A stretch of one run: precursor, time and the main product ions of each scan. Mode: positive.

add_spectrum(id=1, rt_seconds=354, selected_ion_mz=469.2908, ions=[(101.055, 3), (105.030, 3), (126.060, 2), (175.117, 3), (195.130, 2), (231.105, 2), (245.143, 3), (251.171, 3), (253.134, 2), (255.219, 3), (267.268, 2), (280.204, 2), (298.977, 2), (339.268, 2), (341.170, 3), (369.154, 2), (390.313, 3), (407.373, 2), (414.266, 2), (417.339, 2), (420.390, 2), (425.289, 2), (425.355, 4), (466.355, 2), (466.541, 2), (467.345, 26), (467.398, 3), (469.293, 100)])

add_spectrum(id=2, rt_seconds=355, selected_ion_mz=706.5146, ions=[(87.039, 13), (99.076, 13), (101.093, 18), (108.082, 61), (115.072, 25), (117.089, 51), (137.104, 21), (157.120, 15), (166.127, 27), (175.131, 83), (195.148, 13), (204.152, 35), (233.177, 45), (234.181, 11), (262.193, 10), (337.105, 100), (365.137, 48), (366.140, 26), (367.274, 13), (425.315, 13), (541.401, 9), (702.457, 19), (702.956, 43), (703.457, 45), (703.512, 27), (703.555, 13), (703.958, 13), (704.522, 10)])

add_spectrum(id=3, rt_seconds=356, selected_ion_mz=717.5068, ions=[(99.076, 30), (101.090, 34), (115.071, 24), (117.088, 98), (157.101, 31), (157.118, 35), (175.132, 74), (186.121, 100), (197.108, 16), (215.143, 99), (233.177, 42), (244.165, 61), (273.190, 70), (291.215, 31), (302.209, 32), (331.228, 15), (389.255, 38), (447.296, 35), (476.332, 19), (505.340, 51), (563.344, 14), (563.380, 59), (621.415, 21), (622.403, 17), (679.462, 32), (714.530, 15), (715.518, 24), (717.499, 28)])

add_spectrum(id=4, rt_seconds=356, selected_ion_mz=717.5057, ions=[(81.026, 16), (99.077, 26), (115.072, 32), (117.088, 53), (157.103, 30), (175.130, 38), (185.115, 14), (186.122, 100), (215.145, 46), (233.174, 23), (244.166, 39), (255.153, 12), (273.186, 60), (291.220, 10), (302.208, 34), (313.197, 16), (331.228, 21), (360.255, 11), (389.253, 28), (445.274, 12), (447.295, 32), (505.337, 20), (506.336, 11), (563.371, 16), (621.418, 32), (622.420, 10), (679.457, 13), (715.551, 14)])

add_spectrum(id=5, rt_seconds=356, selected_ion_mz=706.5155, ions=[(99.076, 16), (101.089, 15), (108.082, 30), (115.072, 24), (117.088, 63), (118.090, 9), (137.104, 51), (157.121, 19), (166.127, 33), (175.132, 100), (195.148, 14), (204.153, 38), (233.174, 87), (262.194, 35), (263.200, 8), (273.204, 8), (291.218, 37), (309.234, 14), (337.107, 21), (349.253, 16), (365.138, 49), (366.139, 14), (367.270, 22), (407.302, 8), (425.315, 14), (702.958, 67), (703.457, 35), (703.961, 19)])

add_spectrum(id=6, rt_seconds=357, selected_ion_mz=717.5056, ions=[(81.026, 24), (99.076, 19), (101.091, 16), (115.070, 13), (117.088, 54), (157.102, 48), (173.116, 14), (175.131, 45), (185.115, 21), (186.123, 100), (206.136, 15), (214.139, 22), (215.143, 72), (233.182, 14), (244.165, 99), (272.177, 23), (273.186, 41), (291.215, 17), (302.212, 24), (331.229, 35), (389.250, 47), (390.245, 13), (447.297, 30), (505.335, 50), (563.376, 18), (621.416, 28), (679.453, 25), (680.465, 13)])

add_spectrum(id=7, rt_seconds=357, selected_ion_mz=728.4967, ions=[(87.034, 1), (108.082, 1), (117.087, 3), (186.127, 1), (195.151, 1), (233.179, 2), (244.166, 1), (273.181, 2), (302.211, 1), (302.707, 1), (337.100, 1), (365.134, 1), (423.365, 1), (564.373, 1), (621.418, 1), (679.458, 2), (717.992, 1), (724.465, 1), (724.530, 1), (724.968, 6), (725.471, 3), (725.550, 1), (725.574, 1), (725.820, 1), (725.973, 2), (726.019, 4), (726.519, 4), (728.496, 100)])

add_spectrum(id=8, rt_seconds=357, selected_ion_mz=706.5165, ions=[(87.040, 28), (99.076, 28), (101.093, 31), (108.082, 92), (115.072, 41), (117.088, 94), (137.104, 63), (157.121, 19), (166.125, 51), (175.130, 100), (176.134, 15), (195.146, 31), (204.154, 68), (215.162, 9), (233.175, 95), (234.174, 8), (262.194, 32), (291.217, 32), (292.226, 8), (309.226, 11), (320.238, 9), (365.137, 43), (366.144, 8), (367.264, 14), (465.342, 8), (702.956, 50), (703.456, 41), (703.957, 15)])

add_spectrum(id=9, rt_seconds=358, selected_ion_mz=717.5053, ions=[(81.026, 20), (99.077, 38), (101.092, 19), (115.071, 16), (117.088, 55), (157.101, 23), (157.117, 34), (175.132, 27), (185.114, 44), (186.122, 100), (214.136, 19), (215.145, 95), (233.175, 39), (244.165, 83), (273.186, 84), (302.207, 34), (302.711, 20), (331.228, 27), (387.236, 23), (389.255, 38), (445.273, 16), (447.291, 35), (448.302, 14), (505.335, 33), (563.378, 26), (621.422, 20), (679.457, 27), (715.526, 20)])

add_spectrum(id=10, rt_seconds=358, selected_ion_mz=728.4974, ions=[(99.077, 1), (115.072, 1), (117.088, 2), (156.093, 1), (157.102, 2), (175.133, 2), (186.118, 1), (233.178, 2), (244.166, 2), (273.188, 2), (323.126, 1), (324.231, 1), (389.252, 1), (409.294, 1), (505.340, 1), (563.732, 1), (647.016, 1), (718.473, 1), (724.571, 1), (724.843, 1), (724.960, 4), (725.474, 3), (725.514, 2), (725.561, 1), (725.971, 2), (726.019, 4), (726.507, 3), (728.495, 100)])

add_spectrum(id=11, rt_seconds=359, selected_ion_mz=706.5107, ions=[(87.039, 32), (99.076, 34), (101.091, 25), (108.083, 76), (115.071, 31), (117.086, 93), (137.104, 53), (147.109, 12), (157.120, 21), (166.126, 52), (175.131, 69), (195.146, 50), (200.119, 15), (204.153, 45), (231.156, 9), (233.174, 100), (234.180, 20), (251.185, 11), (262.197, 27), (291.222, 22), (291.718, 16), (309.233, 17), (365.136, 72), (366.131, 13), (367.266, 23), (425.311, 26), (702.950, 11), (703.457, 19)])

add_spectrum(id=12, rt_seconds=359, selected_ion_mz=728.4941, ions=[(83.081, 3), (99.077, 2), (101.089, 3), (115.073, 3), (117.087, 4), (157.101, 4), (157.119, 3), (186.124, 4), (233.171, 2), (245.166, 2), (273.191, 2), (302.210, 2), (356.916, 2), (563.365, 2), (621.413, 2), (652.801, 2), (722.864, 2), (723.829, 2), (724.522, 3), (724.780, 2), (724.974, 3), (725.031, 7), (725.534, 4), (726.022, 7), (726.431, 2), (726.480, 6), (726.534, 6), (728.495, 100)])

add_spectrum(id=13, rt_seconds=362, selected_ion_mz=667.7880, ions=[(87.038, 7), (99.077, 8), (117.085, 6), (137.104, 14), (167.051, 6), (175.133, 7), (177.109, 5), (186.124, 13), (233.182, 21), (302.206, 8), (325.200, 7), (331.736, 6), (337.106, 6), (355.082, 9), (359.027, 7), (365.122, 8), (367.268, 5), (411.356, 6), (612.917, 6), (660.465, 12), (664.468, 23), (664.599, 6), (664.981, 21), (665.439, 24), (665.479, 24), (665.549, 8), (665.973, 6), (667.787, 100)])

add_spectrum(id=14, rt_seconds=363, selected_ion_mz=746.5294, ions=[(99.077, 38), (101.092, 42), (115.069, 16), (117.089, 59), (157.100, 26), (157.121, 35), (159.136, 20), (175.132, 64), (186.122, 80), (215.145, 74), (233.174, 38), (244.164, 100), (273.186, 35), (302.208, 21), (302.708, 16), (331.733, 15), (337.105, 19), (389.251, 45), (447.294, 63), (503.329, 17), (505.337, 36), (621.428, 32), (679.459, 31), (680.464, 21), (737.497, 17), (738.520, 17), (743.559, 20), (744.844, 57)])

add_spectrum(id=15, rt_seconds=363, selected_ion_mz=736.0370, ions=[(87.039, 18), (99.076, 11), (101.092, 18), (108.082, 39), (115.074, 35), (117.087, 87), (137.105, 62), (157.120, 19), (159.133, 15), (166.124, 25), (175.131, 100), (186.120, 14), (204.154, 35), (224.165, 10), (231.158, 10), (233.178, 55), (234.186, 11), (247.824, 10), (258.920, 10), (262.196, 60), (273.203, 19), (291.217, 20), (337.108, 13), (349.257, 14), (438.287, 17), (467.317, 18), (679.463, 19), (733.529, 15)])

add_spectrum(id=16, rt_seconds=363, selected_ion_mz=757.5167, ions=[(101.095, 2), (108.083, 2), (117.091, 5), (118.093, 2), (137.105, 4), (159.137, 2), (171.073, 2), (175.131, 11), (186.123, 5), (195.145, 2), (233.173, 2), (291.211, 2), (302.209, 2), (313.201, 2), (323.201, 2), (337.100, 3), (369.253, 2), (389.247, 3), (445.227, 4), (457.311, 3), (753.541, 3), (755.033, 4), (755.178, 2), (755.475, 2), (755.548, 13), (755.630, 4), (755.757, 3), (757.516, 100)])

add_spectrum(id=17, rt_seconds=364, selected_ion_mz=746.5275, ions=[(81.026, 17), (99.075, 26), (101.092, 14), (115.073, 21), (117.088, 48), (157.103, 26), (159.137, 17), (175.132, 54), (185.112, 13), (186.122, 100), (215.146, 71), (233.174, 36), (244.167, 49), (273.188, 57), (291.217, 18), (302.206, 48), (302.712, 29), (331.227, 23), (389.256, 44), (447.291, 29), (503.316, 15), (505.337, 35), (561.362, 15), (563.375, 31), (621.424, 26), (679.461, 21), (737.501, 19), (744.834, 44)])

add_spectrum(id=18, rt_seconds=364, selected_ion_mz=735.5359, ions=[(81.067, 9), (87.039, 10), (99.077, 29), (101.091, 14), (108.082, 60), (115.071, 12), (117.087, 51), (137.105, 43), (157.121, 27), (166.125, 47), (175.132, 100), (176.132, 8), (195.148, 21), (204.152, 46), (233.173, 75), (262.198, 18), (273.187, 7), (291.221, 27), (291.718, 11), (310.236, 8), (320.237, 14), (349.258, 11), (367.271, 11), (407.301, 20), (409.275, 8), (438.286, 11), (483.354, 8), (733.527, 15)])

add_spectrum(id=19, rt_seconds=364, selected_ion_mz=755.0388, ions=[(115.072, 35), (155.102, 36), (157.099, 71), (175.129, 58), (215.146, 28), (233.160, 26), (244.167, 53), (291.213, 50), (337.107, 41), (365.131, 47), (370.222, 26), (389.245, 41), (445.334, 31), (447.317, 47), (505.347, 26), (506.342, 33), (572.597, 26), (621.408, 46), (679.456, 33), (737.605, 29), (746.512, 35), (747.027, 35), (751.488, 33), (751.527, 29), (752.491, 26), (752.582, 39), (753.482, 100), (755.046, 72)])

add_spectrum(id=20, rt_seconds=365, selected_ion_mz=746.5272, ions=[(81.027, 24), (99.077, 33), (115.071, 27), (117.088, 77), (157.101, 38), (157.122, 27), (175.129, 41), (185.115, 25), (186.124, 100), (206.136, 37), (215.145, 67), (233.176, 49), (243.159, 17), (244.167, 86), (273.189, 84), (302.208, 53), (302.711, 30), (331.223, 26), (389.253, 51), (445.268, 17), (447.296, 58), (503.323, 26), (505.336, 32), (563.377, 39), (621.418, 34), (679.461, 27), (737.501, 27), (744.837, 29)])

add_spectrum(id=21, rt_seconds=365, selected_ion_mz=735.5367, ions=[(79.061, 10), (87.038, 21), (99.076, 36), (101.093, 18), (108.082, 87), (115.072, 43), (117.088, 100), (137.104, 72), (157.120, 19), (159.136, 11), (166.126, 49), (175.130, 93), (176.133, 17), (195.149, 19), (204.153, 31), (233.175, 100), (234.181, 11), (262.195, 45), (291.217, 42), (309.227, 17), (320.239, 11), (349.260, 11), (367.270, 18), (407.302, 11), (425.313, 12), (483.358, 17), (541.397, 13), (733.489, 16)])

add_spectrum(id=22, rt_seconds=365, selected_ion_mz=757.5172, ions=[(99.076, 2), (108.082, 1), (115.074, 1), (117.088, 4), (137.103, 1), (159.140, 1), (175.132, 5), (183.101, 1), (217.107, 1), (233.174, 2), (244.163, 1), (289.178, 1), (291.221, 1), (302.208, 1), (331.221, 1), (337.111, 2), (389.254, 1), (445.235, 1), (563.387, 1), (621.426, 1), (746.516, 1), (753.480, 1), (753.617, 1), (754.536, 1), (754.637, 1), (755.040, 2), (755.541, 4), (757.518, 100)])

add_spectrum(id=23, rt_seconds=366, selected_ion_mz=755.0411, ions=[(117.089, 40), (157.114, 30), (175.132, 68), (184.074, 21), (186.122, 47), (215.144, 28), (218.188, 18), (244.174, 25), (245.173, 18), (291.215, 28), (302.205, 27), (302.709, 30), (337.098, 31), (338.123, 19), (389.257, 37), (411.168, 20), (411.328, 19), (429.393, 23), (447.297, 18), (455.346, 19), (621.410, 18), (674.548, 20), (692.085, 19), (698.987, 18), (751.524, 28), (752.555, 24), (753.489, 58), (755.034, 100)])

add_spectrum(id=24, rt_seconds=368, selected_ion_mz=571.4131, ions=[(81.025, 51), (101.093, 18), (108.083, 20), (115.108, 40), (117.084, 30), (149.087, 13), (173.154, 100), (174.159, 10), (175.128, 20), (176.161, 10), (185.133, 55), (214.155, 34), (231.196, 24), (232.204, 11), (233.174, 40), (243.179, 17), (272.205, 14), (272.701, 13), (280.271, 10), (289.238, 20), (301.215, 26), (337.103, 11), (369.262, 10), (429.289, 13), (445.310, 12), (552.502, 42), (561.408, 11), (569.441, 61)])

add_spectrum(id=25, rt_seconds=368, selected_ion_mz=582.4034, ions=[(108.082, 2), (115.107, 3), (137.131, 2), (139.110, 2), (147.100, 2), (173.150, 3), (204.149, 2), (214.152, 2), (215.144, 2), (228.888, 3), (243.218, 2), (267.190, 2), (282.254, 2), (289.947, 2), (444.361, 2), (483.115, 2), (487.312, 2), (521.150, 2), (543.491, 2), (551.429, 2), (558.015, 7), (561.481, 2), (579.422, 13), (579.485, 3), (579.912, 3), (580.425, 3), (580.562, 3), (582.403, 100)])

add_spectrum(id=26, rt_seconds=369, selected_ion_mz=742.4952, ions=[(99.073, 7), (103.072, 5), (117.090, 7), (157.103, 6), (159.136, 7), (175.134, 9), (185.116, 11), (186.125, 6), (214.139, 6), (215.145, 6), (233.163, 6), (244.166, 4), (273.187, 14), (287.191, 3), (291.218, 9), (299.066, 5), (302.200, 5), (389.255, 5), (429.364, 4), (430.373, 4), (438.291, 5), (447.298, 7), (505.341, 6), (737.505, 5), (739.562, 15), (740.510, 5), (740.579, 10), (742.492, 100)])

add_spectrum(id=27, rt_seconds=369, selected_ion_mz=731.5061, ions=[(81.027, 17), (87.041, 31), (99.078, 16), (108.081, 100), (117.089, 51), (137.106, 25), (157.125, 23), (159.136, 30), (166.126, 25), (175.131, 49), (185.115, 16), (186.123, 28), (195.144, 27), (196.138, 27), (200.119, 43), (229.138, 18), (233.176, 31), (258.166, 43), (262.201, 27), (291.215, 33), (400.242, 17), (407.299, 20), (417.245, 21), (505.333, 17), (661.452, 18), (727.572, 17), (729.509, 17), (729.575, 25)])

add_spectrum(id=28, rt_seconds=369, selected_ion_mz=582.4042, ions=[(115.092, 2), (121.096, 2), (122.104, 2), (144.127, 2), (214.153, 3), (223.934, 2), (231.207, 3), (233.190, 2), (249.168, 2), (251.133, 3), (283.160, 2), (310.131, 2), (313.215, 3), (313.254, 2), (365.323, 2), (412.187, 2), (413.246, 2), (414.132, 2), (424.339, 2), (431.296, 2), (475.272, 2), (558.017, 3), (562.514, 3), (566.522, 2), (579.424, 5), (580.437, 2), (580.537, 2), (582.404, 100)])

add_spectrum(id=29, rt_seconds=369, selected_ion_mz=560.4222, ions=[(115.044, 11), (115.074, 17), (115.107, 91), (116.111, 15), (117.087, 100), (118.091, 14), (137.107, 11), (157.092, 11), (166.128, 10), (173.120, 15), (173.153, 27), (175.133, 19), (175.165, 11), (208.117, 10), (233.180, 12), (245.145, 15), (248.157, 10), (277.187, 10), (278.249, 12), (319.289, 10), (383.333, 26), (396.351, 9), (539.438, 18), (541.456, 12), (543.508, 15), (557.298, 13), (557.388, 9), (558.474, 16)])

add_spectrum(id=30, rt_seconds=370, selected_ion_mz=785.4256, ions=[(108.084, 6), (117.084, 8), (157.092, 6), (157.118, 5), (159.113, 5), (166.131, 5), (175.131, 5), (215.151, 7), (243.148, 5), (313.193, 6), (337.101, 47), (338.110, 9), (341.017, 5), (365.098, 5), (365.138, 28), (366.152, 5), (427.959, 5), (471.312, 44), (472.312, 24), (496.327, 6), (588.533, 5), (618.477, 6), (768.260, 5), (781.547, 5), (782.866, 6), (783.538, 57), (783.599, 16), (783.872, 100)])

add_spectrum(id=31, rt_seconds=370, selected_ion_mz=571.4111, ions=[(81.026, 65), (101.097, 11), (115.108, 30), (116.116, 19), (117.088, 26), (159.129, 12), (173.152, 82), (175.132, 31), (185.132, 23), (214.160, 44), (231.197, 32), (243.178, 33), (252.176, 12), (261.112, 11), (272.191, 14), (279.226, 11), (301.218, 16), (317.166, 58), (337.099, 20), (347.280, 11), (369.265, 17), (387.327, 12), (413.366, 13), (429.285, 15), (543.400, 15), (569.379, 16), (569.435, 100), (571.404, 26)])

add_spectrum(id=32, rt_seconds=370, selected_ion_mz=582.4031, ions=[(157.084, 2), (173.147, 2), (175.153, 2), (185.122, 2), (206.022, 2), (231.194, 2), (234.177, 2), (262.220, 3), (267.116, 2), (267.156, 3), (277.211, 2), (299.262, 2), (306.079, 2), (380.249, 2), (435.298, 2), (449.181, 2), (463.341, 2), (505.305, 3), (558.013, 4), (561.502, 7), (562.504, 2), (576.137, 2), (579.264, 2), (579.406, 3), (579.447, 2), (580.425, 2), (580.469, 2), (582.404, 100)])

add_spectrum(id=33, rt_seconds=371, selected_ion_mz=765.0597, ions=[(87.038, 11), (99.076, 15), (108.082, 31), (115.072, 28), (117.089, 100), (133.090, 13), (137.106, 42), (157.122, 47), (159.140, 11), (166.126, 50), (175.129, 86), (176.136, 16), (195.145, 20), (204.154, 31), (231.160, 18), (233.175, 73), (234.173, 24), (262.195, 22), (273.188, 17), (291.214, 34), (309.223, 10), (349.262, 20), (367.272, 14), (407.297, 15), (465.345, 12), (599.426, 12), (762.548, 12), (763.540, 11)])

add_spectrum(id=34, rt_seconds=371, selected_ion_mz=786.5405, ions=[(117.089, 10), (159.140, 4), (175.133, 6), (186.128, 5), (193.771, 3), (215.150, 3), (244.168, 4), (273.198, 3), (331.211, 3), (365.139, 14), (366.141, 6), (389.247, 5), (424.371, 5), (445.235, 3), (447.285, 5), (472.304, 3), (526.347, 4), (618.477, 4), (782.550, 6), (782.599, 4), (782.930, 3), (783.542, 56), (783.872, 38), (784.080, 3), (784.211, 34), (784.546, 26), (784.874, 11), (786.540, 100)])

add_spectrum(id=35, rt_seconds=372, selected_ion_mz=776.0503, ions=[(99.076, 46), (101.094, 37), (115.071, 80), (117.087, 90), (157.104, 69), (157.120, 56), (159.135, 42), (175.130, 71), (185.117, 57), (186.124, 80), (215.145, 94), (233.173, 41), (235.162, 39), (244.165, 100), (273.187, 75), (302.206, 72), (337.101, 49), (387.237, 39), (389.253, 68), (409.267, 46), (447.294, 91), (496.324, 41), (505.333, 78), (563.376, 83), (564.379, 37), (621.419, 38), (679.459, 39), (737.505, 63)])

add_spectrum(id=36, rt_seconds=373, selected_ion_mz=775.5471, ions=[(99.077, 32), (101.093, 48), (115.073, 38), (117.087, 40), (157.101, 37), (157.119, 28), (159.134, 21), (175.130, 67), (186.123, 96), (215.144, 77), (216.148, 19), (233.171, 43), (243.160, 17), (244.165, 100), (273.187, 89), (291.219, 20), (302.208, 58), (302.708, 24), (331.227, 31), (360.252, 18), (387.230, 20), (389.249, 31), (447.289, 51), (505.336, 33), (563.378, 36), (621.420, 28), (679.458, 26), (737.499, 36)])

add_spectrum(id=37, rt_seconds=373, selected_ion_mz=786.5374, ions=[(117.089, 2), (175.132, 4), (186.123, 1), (273.182, 1), (302.202, 1), (302.710, 1), (365.134, 4), (389.255, 1), (393.349, 1), (447.290, 2), (506.348, 1), (563.369, 2), (570.534, 1), (588.531, 2), (621.418, 2), (647.296, 1), (750.585, 1), (751.586, 2), (766.584, 1), (776.015, 1), (783.537, 17), (783.604, 2), (783.870, 17), (784.066, 7), (784.204, 9), (784.559, 12), (784.869, 2), (786.539, 100)])

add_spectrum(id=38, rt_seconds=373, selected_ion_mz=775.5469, ions=[(81.026, 24), (99.075, 21), (101.092, 29), (115.071, 27), (117.088, 50), (157.102, 38), (175.131, 48), (185.115, 28), (186.123, 100), (206.140, 19), (214.137, 15), (215.146, 73), (233.175, 36), (243.156, 18), (244.165, 87), (273.187, 54), (302.207, 50), (331.228, 25), (360.251, 21), (387.234, 15), (389.253, 27), (447.294, 42), (503.321, 15), (505.334, 24), (563.376, 28), (621.417, 22), (771.520, 19), (772.021, 15)])

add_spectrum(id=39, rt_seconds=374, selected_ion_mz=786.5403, ions=[(117.085, 2), (137.106, 1), (166.100, 1), (175.132, 1), (176.130, 1), (214.137, 1), (215.146, 1), (244.174, 1), (331.210, 1), (337.103, 1), (365.138, 3), (389.258, 1), (505.346, 1), (563.371, 1), (604.535, 2), (621.418, 1), (622.419, 1), (679.457, 1), (737.500, 1), (776.042, 1), (783.536, 7), (783.873, 12), (784.066, 3), (784.204, 10), (784.551, 8), (784.885, 2), (785.030, 1), (786.538, 100)])

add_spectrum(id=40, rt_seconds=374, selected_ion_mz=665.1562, ions=[(99.074, 14), (101.092, 16), (108.082, 41), (115.071, 24), (117.088, 100), (118.091, 21), (137.105, 20), (159.134, 13), (166.125, 15), (175.132, 73), (185.152, 12), (195.145, 14), (195.803, 10), (204.156, 12), (233.175, 58), (291.216, 14), (292.752, 12), (309.228, 10), (349.253, 10), (423.360, 10), (465.347, 12), (590.984, 13), (607.382, 16), (648.637, 12), (657.469, 10), (661.494, 14), (663.477, 36), (663.502, 38)])

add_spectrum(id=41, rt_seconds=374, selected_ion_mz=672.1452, ions=[(99.079, 20), (101.094, 22), (108.082, 60), (117.088, 100), (137.104, 29), (153.049, 19), (157.120, 20), (166.127, 17), (175.132, 40), (186.125, 28), (195.142, 49), (206.140, 36), (215.158, 49), (224.174, 16), (233.170, 25), (235.161, 16), (244.169, 22), (255.154, 19), (291.208, 32), (293.202, 18), (302.204, 17), (423.362, 21), (447.295, 48), (449.309, 16), (505.331, 28), (563.381, 21), (621.419, 42), (669.492, 18)])

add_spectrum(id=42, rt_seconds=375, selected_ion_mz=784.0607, ions=[(108.081, 24), (115.072, 45), (117.087, 42), (157.100, 64), (157.122, 27), (175.137, 32), (185.115, 35), (186.121, 34), (215.142, 29), (233.173, 24), (244.166, 40), (253.845, 23), (291.219, 27), (313.212, 28), (365.131, 52), (366.140, 37), (389.253, 26), (447.288, 19), (487.323, 23), (505.334, 21), (563.380, 30), (604.529, 24), (679.449, 24), (680.473, 19), (765.925, 20), (781.485, 23), (781.611, 30), (784.055, 100)])

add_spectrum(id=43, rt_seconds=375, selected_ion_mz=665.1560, ions=[(81.027, 16), (87.039, 33), (108.082, 74), (115.072, 44), (116.076, 17), (117.088, 100), (118.094, 19), (137.103, 37), (157.121, 28), (159.134, 13), (166.127, 20), (175.133, 83), (204.153, 48), (233.173, 52), (234.181, 32), (262.192, 16), (264.266, 13), (291.216, 32), (325.191, 19), (349.262, 15), (425.334, 14), (496.264, 14), (608.387, 14), (648.627, 15), (661.356, 21), (662.478, 20), (663.465, 58), (663.522, 52)])

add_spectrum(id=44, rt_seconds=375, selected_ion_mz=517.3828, ions=[(117.087, 5), (137.055, 5), (181.128, 4), (186.796, 4), (215.139, 4), (233.111, 45), (234.123, 15), (269.149, 4), (296.349, 6), (346.296, 5), (347.173, 10), (368.206, 5), (396.786, 6), (407.075, 4), (408.759, 4), (413.126, 4), (420.411, 4), (421.390, 4), (438.228, 4), (450.950, 4), (451.096, 5), (459.310, 7), (493.435, 5), (498.411, 4), (504.340, 5), (515.397, 24), (515.442, 7), (517.390, 100)])

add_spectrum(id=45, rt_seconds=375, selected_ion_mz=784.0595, ions=[(99.077, 58), (117.086, 28), (137.105, 44), (157.124, 40), (175.132, 52), (233.175, 40), (235.161, 27), (244.167, 28), (273.184, 66), (302.213, 28), (313.198, 27), (331.225, 30), (365.138, 40), (366.136, 24), (380.245, 25), (390.261, 41), (408.295, 26), (447.294, 26), (505.330, 52), (563.353, 25), (679.453, 27), (737.508, 31), (775.539, 33), (781.184, 25), (781.586, 35), (781.892, 27), (782.226, 27), (784.056, 100)])

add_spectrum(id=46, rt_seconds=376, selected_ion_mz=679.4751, ions=[(175.130, 5), (233.173, 4), (248.172, 4), (302.209, 4), (337.105, 46), (338.107, 9), (342.216, 4), (365.138, 100), (366.137, 26), (380.251, 7), (389.253, 6), (438.287, 7), (447.289, 10), (447.331, 4), (458.312, 4), (467.307, 4), (467.816, 6), (525.842, 4), (621.418, 5), (677.439, 4), (677.496, 4)])

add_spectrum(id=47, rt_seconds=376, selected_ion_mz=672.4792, ions=[(87.040, 39), (99.077, 30), (101.093, 28), (108.082, 49), (115.073, 75), (117.088, 81), (137.103, 92), (157.119, 28), (166.127, 100), (175.131, 97), (176.792, 19), (186.122, 34), (195.150, 33), (195.804, 23), (196.138, 45), (215.142, 66), (233.173, 67), (235.163, 26), (244.166, 26), (254.179, 17), (273.189, 25), (291.216, 17), (317.891, 23), (318.227, 29), (349.262, 25), (447.286, 20), (621.418, 23), (670.529, 17)])

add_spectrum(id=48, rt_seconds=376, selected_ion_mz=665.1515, ions=[(87.041, 10), (99.077, 28), (108.082, 53), (115.073, 21), (117.088, 88), (137.102, 31), (157.122, 23), (166.127, 20), (173.114, 13), (175.133, 100), (204.151, 17), (233.175, 44), (289.206, 10), (291.216, 21), (349.262, 11), (365.139, 12), (425.310, 10), (465.340, 14), (495.273, 13), (541.407, 10), (607.393, 15), (649.621, 10), (650.645, 14), (661.362, 13), (661.454, 10), (662.792, 14), (663.462, 37), (663.500, 24)])

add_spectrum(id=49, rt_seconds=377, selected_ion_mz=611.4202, ions=[(81.029, 2), (99.080, 3), (173.148, 3), (205.198, 3), (207.175, 2), (211.135, 3), (225.156, 2), (233.171, 2), (243.174, 5), (261.216, 3), (262.254, 3), (281.248, 3), (328.299, 2), (397.380, 3), (415.197, 2), (421.341, 2), (423.360, 3), (424.375, 2), (425.377, 8), (429.385, 2), (545.361, 2), (552.368, 2), (601.096, 3), (608.461, 4), (608.496, 3), (609.349, 3), (609.504, 21), (611.423, 100)])

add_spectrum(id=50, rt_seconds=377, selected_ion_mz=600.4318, ions=[(81.027, 74), (101.098, 22), (115.108, 59), (116.078, 11), (116.114, 12), (117.085, 23), (146.020, 16), (173.152, 94), (175.110, 11), (175.135, 27), (185.129, 47), (214.155, 100), (231.195, 75), (233.172, 37), (243.175, 47), (272.199, 32), (289.236, 13), (311.233, 16), (315.155, 11), (365.132, 14), (371.239, 16), (485.344, 14), (487.315, 18), (545.345, 12), (597.437, 19), (597.472, 19), (598.470, 15), (600.435, 24)])

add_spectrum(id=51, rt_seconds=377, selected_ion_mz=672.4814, ions=[(87.037, 14), (99.077, 33), (101.091, 21), (108.081, 68), (115.072, 32), (117.089, 66), (137.106, 31), (157.117, 24), (166.126, 36), (175.127, 22), (176.135, 13), (186.118, 13), (195.149, 26), (195.804, 21), (205.197, 21), (206.138, 21), (215.147, 24), (224.175, 21), (233.176, 31), (253.843, 13), (272.184, 13), (407.368, 21), (425.382, 100), (426.375, 14), (447.298, 33), (505.339, 22), (621.397, 16), (669.555, 14)])

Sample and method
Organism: Homo sapiens
MS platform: maXis
Material: skin
Clinical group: healthy
Project: DrugMetabolism
Repository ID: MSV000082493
